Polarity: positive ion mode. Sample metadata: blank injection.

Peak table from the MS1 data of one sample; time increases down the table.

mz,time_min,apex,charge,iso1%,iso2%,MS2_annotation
95.061,9.41,4.7e5,-,-,-,C5H7N2+
88.051,9.41,2.2e5,-,-,-,
144.982,9.41,1.8e5,-,-,-,
127.062,9.41,1.5e5,1,6,-,
113.108,9.48,2.5e5,-,-,-,C6H13N2+
83.061,9.51,2.5e6,-,-,-,
124.087,9.58,2.2e5,-,-,-,
123.040,9.58,1.7e5,-,-,-,
122.097,9.65,3.4e5,-,-,-,
141.113,9.68,2.0e5,-,-,-,
172.133,9.71,5.2e5,-,-,-,C9H18NO2+
97.040,9.71,3.4e5,-,-,-,
122.097,9.75,3.7e5,-,-,-,
90.092,9.81,7.2e5,-,-,-,
117.066,9.81,1.9e5,-,-,-,
114.092,9.88,5.8e5,-,-,-,
141.102,9.88,2.2e5,-,-,-,
122.081,9.88,1.4e5,-,-,-,
83.061,9.91,2.2e6,-,-,-,
112.087,9.91,4.7e5,-,-,-,
124.087,9.91,2.1e5,-,-,-,
127.062,9.91,1.5e5,-,-,-,
90.092,9.95,7.2e5,-,-,-,
101.071,9.95,1.5e5,-,-,-,C4H9N2O+
88.051,9.98,1.8e5,-,-,-,
97.040,10.02,3.6e5,-,-,-,
88.076,10.08,7.0e5,-,-,-,
90.092,10.12,7.0e5,-,-,-,
81.045,10.12,6.3e5,-,-,-,
95.061,10.12,4.8e5,-,-,-,C5H7N2+
122.097,10.12,3.7e5,-,-,-,
88.051,10.12,2.2e5,-,-,-,
88.113,10.12,1.8e5,-,-,-,
123.040,10.12,1.7e5,-,-,-,
141.102,10.15,2.3e5,-,-,-,
124.087,10.15,2.2e5,-,-,-,
83.061,10.19,2.6e6,-,-,-,
82.053,10.25,1.9e5,-,-,-,
117.066,10.28,1.8e5,-,-,-,
112.087,10.32,4.1e5,-,-,-,
